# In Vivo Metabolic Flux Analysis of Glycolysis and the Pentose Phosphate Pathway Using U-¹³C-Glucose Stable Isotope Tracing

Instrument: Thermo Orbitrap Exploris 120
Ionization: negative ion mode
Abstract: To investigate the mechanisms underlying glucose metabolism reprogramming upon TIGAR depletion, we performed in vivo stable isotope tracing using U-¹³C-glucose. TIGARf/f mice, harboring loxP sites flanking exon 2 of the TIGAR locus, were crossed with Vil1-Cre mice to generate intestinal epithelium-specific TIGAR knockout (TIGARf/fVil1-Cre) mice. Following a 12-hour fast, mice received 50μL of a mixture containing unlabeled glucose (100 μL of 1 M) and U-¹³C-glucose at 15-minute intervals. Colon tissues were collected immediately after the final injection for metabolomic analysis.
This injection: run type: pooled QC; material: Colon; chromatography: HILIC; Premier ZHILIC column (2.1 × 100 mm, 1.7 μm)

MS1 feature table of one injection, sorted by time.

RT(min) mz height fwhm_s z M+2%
4.53 912.2242 3.9e4 2 1 -
4.53 893.2484 3.6e4 2 - -
4.53 743.1770 3.6e4 2 - -
4.53 617.2367 3.5e4 6 1 -
4.53 885.1864 3.4e4 2 - -
4.53 911.2274 3.2e4 2 - -
4.54 487.1781 2.0e5 4 1 -
4.54 563.1685 1.1e5 3 1 -
4.54 541.1726 1.1e5 3 1 17
4.54 747.1922 8.1e4 2 1 16
4.54 579.1422 7.6e4 3 1 22
4.54 731.2177 6.7e4 2 1 -
4.54 515.1014 5.8e4 3 - -
4.54 395.1030 4.6e4 3 1 -
4.54 725.1982 4.5e4 2 1 -
4.54 623.1757 4.1e4 3 1 -
4.54 744.1740 3.5e4 3 1 -
4.54 877.2739 3.2e4 2 - -
4.54 557.1476 3.2e4 3 - -
4.54 538.0827 3.1e4 2 - -
4.55 395.1163 4.8e4 4 - -
4.55 455.1246 4.5e4 3 - -
4.55 645.1700 4.2e4 3 1 -
4.55 452.0337 4.1e4 3 1 -
4.55 477.1196 3.4e4 3 - -
4.55 661.1426 3.4e4 3 - -
4.57 974.1812 4.1e4 2 1 -
4.58 806.1316 2.7e5 3 1 10
4.58 822.1052 8.6e4 3 1 15
4.58 462.0922 5.4e4 6 1 -
4.58 828.1130 5.1e4 2 - -
4.58 844.0869 3.4e4 2 1 -
4.59 442.0526 3.6e4 3 - -
4.60 444.1719 1.7e5 2 1 -
4.60 1041.2516 1.6e5 2 1 12
4.60 741.2692 1.3e5 2 1 -
4.60 424.5788 9.8e4 6 2 -
4.60 823.2700 7.7e4 2 - -
4.60 757.2435 5.3e4 2 - -
4.60 528.0536 5.2e4 4 1 -
4.60 835.1966 5.1e4 1 - -
4.60 839.2443 4.7e4 2 - -
4.60 515.0596 4.6e4 2 - -
4.60 819.2247 4.4e4 2 - -
4.60 494.1980 4.4e4 3 1 -
4.60 938.3515 3.9e4 2 - -
4.60 693.1776 3.9e4 1 - -
4.60 677.1989 3.8e4 3 - -
4.60 916.3694 3.2e5 4 1 10
4.60 994.3253 2.6e5 4 1 -
4.60 852.3006 2.5e5 5 1 12
4.60 737.2242 2.4e5 5 1 -
4.60 777.2256 1.8e5 3 2 -
4.60 659.2670 1.6e5 3 1 -
4.60 753.1979 1.6e5 2 1 17
4.60 1010.2997 1.4e5 5 1 -
4.60 998.3717 1.3e5 2 1 -
4.60 868.2772 1.2e5 5 - -
4.60 712.1404 1.1e5 2 1 -
4.60 969.2409 8.4e4 2 1 20
4.60 707.1938 7.3e4 5 - -
4.60 899.3403 6.6e4 2 - -
4.60 934.3039 6.5e4 2 - -
4.60 410.0984 5.8e4 5 - -
4.60 831.2151 5.7e4 3 - -
4.60 772.1592 5.7e4 2 1 -
4.60 732.3443 5.3e4 4 1 -
4.60 414.1284 5.3e4 3 - -
4.60 723.1680 4.8e4 5 - -
4.60 950.2788 4.6e4 2 - -
4.60 711.1411 4.5e4 2 - -
4.60 611.1748 4.5e4 5 - -
4.60 1045.3168 4.4e4 2 2 -
4.60 716.1856 4.3e4 2 - -
4.60 1029.2626 4.2e4 5 1 -
4.60 450.0916 3.2e4 5 - -
4.60 927.3301 3.1e4 2 - -
4.60 492.1011 3.1e4 2 - -
4.60 964.2930 3.0e4 1 - -
4.60 1014.3466 3.0e4 2 - -
4.61 630.1365 3.5e5 5 1 9
4.61 398.1197 3.1e5 5 1 4
4.61 648.6734 1.9e5 3 2 -
4.61 520.1223 1.9e5 3 2 -
4.61 595.1876 1.6e5 4 1 -
4.61 888.2371 1.4e5 4 1 -
4.61 886.2411 1.3e5 4 - -
4.61 905.7754 1.2e5 2 2 -
4.61 1034.3269 1.1e5 2 2 -
4.61 458.1280 9.0e4 5 1 20
4.61 493.2148 7.5e4 3 1 -
4.61 457.1672 7.3e4 2 1 -
4.61 946.2623 5.7e4 4 1 62
4.61 657.2085 5.7e4 4 - -
4.61 415.1454 4.6e4 2 - -
4.61 434.0536 4.4e4 5 1 -
4.61 989.4460 4.2e4 4 1 -
4.61 414.0933 3.9e4 5 - -
4.61 895.3144 3.8e4 4 1 -
4.61 968.2450 3.5e4 3 - -
